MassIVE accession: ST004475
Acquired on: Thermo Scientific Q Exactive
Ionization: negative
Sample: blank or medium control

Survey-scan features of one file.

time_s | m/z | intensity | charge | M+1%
975 | 346.260 | 7.7e4 | - | -
975 | 120.988 | 7.6e4 | - | -
975 | 154.940 | 6.6e4 | - | -
975 | 83.001 | 2.7e4 | - | -
975 | 148.063 | 2.6e4 | - | -
975 | 180.088 | 2.4e4 | - | -
976 | 140.963 | 1.2e5 | - | -
976 | 163.025 | 2.0e4 | - | -
977 | 92.012 | 2.0e4 | - | -
978 | 141.071 | 1.0e5 | - | -
978 | 140.964 | 1.0e5 | - | -
978 | 269.212 | 9.4e4 | - | -
978 | 271.228 | 7.7e4 | - | -
978 | 118.994 | 7.5e4 | - | -
978 | 158.082 | 4.0e4 | - | -
978 | 155.046 | 1.9e4 | - | -
978 | 78.982 | 1.9e4 | - | -
979 | 116.973 | 2.7e4 | - | -
980 | 96.960 | 1.7e5 | - | -
983 | 98.025 | 2.1e5 | - | -
983 | 119.076 | 1.3e5 | - | -
983 | 124.052 | 1.0e5 | - | -
983 | 116.035 | 9.5e4 | - | -
983 | 92.034 | 8.4e4 | - | -
983 | 130.051 | 6.2e4 | - | -
983 | 77.015 | 6.1e4 | - | -
983 | 105.019 | 5.9e4 | - | -
983 | 221.067 | 5.3e4 | - | -
983 | 165.038 | 5.0e4 | - | -
983 | 88.997 | 3.4e4 | - | -
983 | 127.051 | 3.4e4 | - | -
983 | 83.001 | 3.2e4 | - | -
983 | 76.012 | 2.6e4 | - | -
983 | 138.067 | 2.1e4 | - | -
984 | 97.000 | 9.7e4 | - | -
984 | 155.063 | 6.1e4 | - | -
984 | 98.974 | 5.7e4 | - | -
986 | 269.212 | 1.9e5 | - | -
986 | 156.998 | 1.7e5 | - | -
986 | 124.052 | 1.7e5 | - | -
986 | 271.228 | 1.6e5 | - | -
986 | 297.243 | 1.4e5 | - | -
986 | 346.260 | 1.2e5 | - | -
986 | 124.040 | 1.1e5 | - | -
986 | 125.036 | 8.3e4 | - | -
986 | 224.166 | 8.2e4 | - | -
986 | 159.103 | 7.8e4 | - | -
986 | 391.021 | 6.9e4 | - | -
986 | 151.051 | 6.9e4 | - | -
986 | 118.030 | 6.7e4 | - | -
986 | 137.061 | 6.5e4 | - | -
986 | 148.063 | 6.3e4 | - | -
986 | 130.051 | 6.2e4 | - | -
986 | 299.259 | 6.1e4 | - | -
986 | 158.082 | 6.0e4 | - | -
986 | 165.067 | 5.9e4 | - | -
986 | 173.118 | 5.5e4 | - | -
986 | 235.182 | 5.2e4 | - | -
986 | 107.036 | 5.2e4 | - | -
986 | 144.067 | 4.9e4 | - | -
986 | 139.051 | 4.9e4 | - | -
986 | 172.098 | 4.6e4 | - | -
986 | 187.134 | 4.3e4 | - | -
986 | 137.072 | 3.9e4 | - | -
986 | 92.025 | 3.9e4 | - | -
986 | 144.045 | 3.9e4 | - | -
986 | 255.196 | 3.7e4 | - | -
986 | 152.047 | 3.2e4 | - | -
986 | 239.129 | 3.0e4 | - | -
986 | 138.056 | 3.0e4 | - | -
986 | 164.072 | 3.0e4 | - | -
986 | 127.015 | 2.9e4 | - | -
986 | 213.113 | 2.9e4 | - | -
986 | 227.165 | 2.7e4 | - | -
986 | 155.046 | 2.3e4 | - | -
986 | 140.072 | 2.2e4 | - | -
986 | 179.071 | 2.1e4 | - | -
986 | 301.166 | 2.1e4 | - | -
986 | 227.129 | 2.1e4 | - | -
986 | 161.036 | 2.0e4 | - | -
986 | 154.087 | 1.9e4 | - | -
986 | 181.087 | 1.9e4 | - | -
986 | 294.179 | 1.9e4 | - | -
986 | 225.150 | 1.8e4 | - | -
988 | 119.077 | 1.7e5 | - | -
988 | 118.994 | 1.2e5 | - | -
988 | 121.074 | 1.1e5 | - | -
988 | 121.039 | 1.0e5 | - | -
988 | 105.019 | 6.4e4 | - | -
988 | 418.325 | 2.4e4 | - | -
988 | 120.077 | 2.1e4 | - | -
988 | 96.960 | 1.7e5 | - | -
988 | 116.072 | 4.0e4 | - | -
989 | 473.218 | 3.9e4 | - | -
991 | 269.212 | 1.2e5 | - | -
991 | 271.228 | 9.2e4 | - | -
991 | 124.052 | 7.5e4 | - | -
991 | 158.082 | 5.0e4 | - | -
991 | 241.181 | 2.6e4 | - | -
991 | 153.092 | 2.0e4 | - | -
991 | 221.155 | 1.9e4 | - | -
992 | 96.960 | 1.6e5 | - | -
992 | 94.951 | 3.2e4 | - | -
993 | 96.939 | 8.3e4 | - | -
993 | 154.941 | 5.3e4 | - | -
993 | 148.063 | 2.7e4 | - | -
994 | 141.070 | 1.2e5 | - | -
997 | 140.964 | 1.1e5 | - | -
999 | 96.960 | 1.7e5 | - | -
1000 | 271.228 | 5.7e4 | - | -
1002 | 119.077 | 1.0e5 | - | -
1002 | 118.994 | 6.6e4 | - | -
1002 | 155.064 | 6.6e4 | - | -
1003 | 156.998 | 1.9e5 | - | -
1003 | 141.071 | 9.8e4 | - | -
1005 | 97.000 | 8.6e4 | - | -
1005 | 135.045 | 9.7e4 | - | -
1005 | 98.974 | 5.2e4 | - | -
1008 | 119.076 | 1.6e5 | - | -
1008 | 391.021 | 5.7e4 | - | -
1008 | 291.027 | 5.5e4 | - | -
1008 | 153.017 | 3.9e4 | - | -
1008 | 255.197 | 1.9e4 | - | -
1008 | 118.993 | 1.7e5 | - | -
1008 | 123.036 | 7.1e4 | - | -
1008 | 105.019 | 4.7e4 | - | -
1008 | 92.034 | 4.6e4 | - | -
1008 | 119.993 | 2.2e4 | - | -
1008 | 76.012 | 2.0e4 | - | -
1011 | 140.963 | 1.2e5 | - | -
1011 | 96.939 | 8.5e4 | - | -
1011 | 94.951 | 4.1e4 | - | -
1015 | 271.228 | 5.0e4 | - | -
1016 | 121.039 | 5.5e4 | - | -
1018 | 173.957 | 1.9e4 | - | -
1019 | 98.974 | 5.1e4 | - | -
1020 | 121.073 | 7.7e4 | - | -
1020 | 155.063 | 6.5e4 | - | -
1023 | 123.036 | 1.7e5 | - | -
1023 | 269.212 | 1.4e5 | - | -
1023 | 417.322 | 1.2e5 | 1 | 22
1023 | 346.260 | 1.2e5 | - | -
1023 | 124.040 | 1.1e5 | - | -
1023 | 124.052 | 1.1e5 | - | -
1023 | 271.228 | 1.0e5 | - | -
1023 | 297.243 | 9.6e4 | - | -
1023 | 116.035 | 9.4e4 | - | -
1023 | 92.034 | 8.3e4 | - | -
1023 | 121.074 | 8.0e4 | - | -
1023 | 105.019 | 7.7e4 | - | -
1023 | 213.150 | 7.1e4 | - | -
1023 | 224.166 | 6.5e4 | - | -
1023 | 221.067 | 6.4e4 | - | -
1023 | 104.021 | 6.2e4 | - | -
1023 | 151.051 | 5.9e4 | - | -
1023 | 98.967 | 5.9e4 | - | -
1023 | 130.087 | 5.8e4 | - | -
1023 | 144.067 | 5.5e4 | - | -
1023 | 158.082 | 5.1e4 | - | -
1023 | 165.038 | 4.8e4 | - | -
1023 | 235.182 | 4.2e4 | - | -
1023 | 127.015 | 3.9e4 | - | -
1023 | 299.259 | 3.6e4 | - | -
1023 | 148.063 | 3.4e4 | - | -
1023 | 199.009 | 3.0e4 | - | -
1023 | 187.134 | 2.9e4 | - | -
1023 | 76.012 | 2.7e4 | - | -
1023 | 317.161 | 2.6e4 | - | -
1023 | 201.150 | 2.4e4 | - | -
1023 | 333.156 | 2.4e4 | - | -
1023 | 172.106 | 2.4e4 | - | -
1023 | 255.197 | 2.3e4 | - | -
1023 | 227.165 | 2.3e4 | - | -
1023 | 104.044 | 2.2e4 | - | -
1023 | 137.072 | 2.2e4 | - | -
1023 | 83.050 | 2.2e4 | - | -
1023 | 241.108 | 2.2e4 | - | -
1023 | 107.036 | 2.1e4 | - | -
1023 | 152.047 | 1.9e4 | - | -
1023 | 166.062 | 1.9e4 | - | -
1023 | 215.129 | 1.9e4 | - | -
1023 | 94.951 | 4.5e4 | - | -
1025 | 140.964 | 1.2e5 | - | -
1027 | 141.071 | 1.2e5 | - | -
1027 | 121.073 | 5.4e4 | - | -
1028 | 121.039 | 6.3e4 | - | -
1028 | 98.974 | 4.9e4 | - | -
1030 | 173.957 | 1.9e4 | - | -
1033 | 83.001 | 1.9e4 | - | -
1035 | 141.071 | 1.2e5 | - | -
1035 | 119.077 | 8.7e4 | - | -
1035 | 155.064 | 6.5e4 | - | -
1035 | 98.974 | 4.6e4 | - | -
1038 | 173.957 | 2.7e4 | - | -
1040 | 224.916 | 1.9e4 | - | -
1041 | 140.963 | 9.8e4 | - | -
1041 | 119.076 | 5.5e4 | - | -
1041 | 121.073 | 4.1e4 | - | -
1043 | 173.957 | 2.5e4 | - | -
1043 | 97.000 | 7.8e4 | - | -
